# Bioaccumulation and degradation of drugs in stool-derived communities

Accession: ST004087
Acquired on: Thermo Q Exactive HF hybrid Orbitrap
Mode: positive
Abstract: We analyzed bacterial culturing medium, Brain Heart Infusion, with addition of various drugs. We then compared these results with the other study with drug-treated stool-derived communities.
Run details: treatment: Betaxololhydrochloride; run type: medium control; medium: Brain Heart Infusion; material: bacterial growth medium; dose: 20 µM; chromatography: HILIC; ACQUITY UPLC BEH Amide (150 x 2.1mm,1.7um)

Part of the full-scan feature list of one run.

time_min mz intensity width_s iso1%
2.49 400.1842 1.1e6 2 -
2.49 122.0636 1.1e6 2 -
2.49 141.0659 1.0e6 3 -
2.49 224.1757 9.5e5 2 -
2.49 620.2734 8.2e5 2 -
2.49 74.9306 6.2e5 1 -
2.49 311.1215 6.0e5 2 -
2.49 720.3907 6.0e5 2 -
2.49 156.0769 5.9e5 2 -
2.49 446.2614 5.7e5 2 -
2.49 105.0372 4.3e5 4 -
2.49 201.1369 3.9e5 3 -
2.49 551.2999 2.2e6 2 38
2.49 708.3807 1.5e6 2 42
2.49 89.0713 8.7e5 2 -
2.49 183.1129 8.4e5 2 -
2.49 588.3038 3.9e5 3 -
2.50 243.1340 1.5e6 4 -
2.50 573.2818 1.4e6 3 64
2.50 181.0584 7.9e5 2 -
2.50 245.0896 6.5e5 2 -
2.50 134.1127 5.0e5 2 -
2.51 247.1031 1.4e6 4 14
2.51 525.2672 1.2e6 3 -
2.51 607.2757 1.2e6 2 65
2.51 730.3621 1.1e6 2 -
2.51 641.2702 7.2e5 3 68
2.51 770.8509 6.3e5 3 -
2.51 383.0780 5.1e5 3 -
2.51 675.2634 5.0e5 2 61
2.51 798.3498 3.5e5 2 -
2.51 327.0904 3.3e5 3 -
2.51 245.0510 2.9e6 2 -
2.51 315.0904 1.0e6 4 -
2.51 350.1213 7.7e5 3 -
2.51 201.0871 7.0e5 2 -
2.51 267.0716 6.7e5 2 -
2.51 259.1030 6.1e5 3 -
2.51 165.0135 5.6e5 5 -
2.51 215.1269 5.4e5 2 -
2.51 335.0590 4.1e5 2 -
2.51 517.0012 3.3e5 2 -
2.52 362.0200 3.8e6 2 12
2.52 501.9876 2.7e6 2 13
2.52 294.0325 2.2e6 2 -
2.52 313.0383 2.1e6 2 -
2.52 381.0258 1.5e6 2 -
2.52 236.0717 1.4e6 4 12
2.52 547.2491 1.4e6 3 28
2.52 634.8764 1.3e6 4 -
2.52 176.0659 1.2e6 4 -
2.52 430.0075 1.1e6 2 -
2.52 301.1107 9.9e5 1 -
2.52 437.0859 9.4e5 2 -
2.52 165.0547 9.3e5 3 -
2.52 573.0615 7.6e5 2 -
2.52 569.2315 6.6e5 2 -
2.52 505.0736 6.3e5 2 -
2.52 132.0034 5.8e5 3 -
2.52 449.0133 5.8e5 2 -
2.52 369.0986 5.5e5 2 -
2.52 705.9502 5.4e5 2 -
2.52 773.9368 5.3e5 2 -
2.52 236.1120 4.8e5 2 -
2.52 676.8062 3.5e5 2 -
2.52 637.2186 3.5e5 2 -
2.52 841.9237 3.3e5 2 -
2.53 498.9016 4.4e6 3 6
2.53 434.0001 4.3e6 2 10
2.53 86.0604 3.6e6 1 -
2.53 185.1149 2.6e6 4 -
2.53 566.8889 2.5e6 3 11
2.53 569.9750 1.8e6 2 -
2.53 702.8640 1.3e6 3 -
2.53 136.0758 1.0e6 3 -
2.53 637.9623 9.6e5 2 -
2.53 170.1005 9.1e5 2 -
2.53 703.3043 6.1e5 3 -
2.53 218.1516 5.1e5 4 -
2.53 497.9951 4.9e5 2 -
2.53 91.9804 4.9e5 3 -
2.53 203.0767 3.8e5 2 -
2.53 312.0407 3.4e5 2 -
2.53 146.1176 4.1e6 4 6
2.53 119.0836 7.6e5 3 -
2.53 206.0401 7.6e5 2 -
2.53 80.1315 6.9e5 3 -
2.53 105.0426 4.6e5 4 -
2.53 449.0498 3.8e5 2 -
2.53 96.0811 3.8e5 2 -
2.53 90.9799 3.7e5 3 -
2.54 70.0656 3.0e6 1 -
2.54 126.1367 2.7e6 3 -
2.54 369.0624 1.5e6 2 -
2.54 376.1869 1.1e6 5 -
2.54 277.1137 1.0e6 3 -
2.54 345.1012 9.1e5 2 -
2.54 296.1585 7.3e5 4 -
2.54 363.9970 6.6e5 2 -
2.54 394.1587 6.0e5 3 -
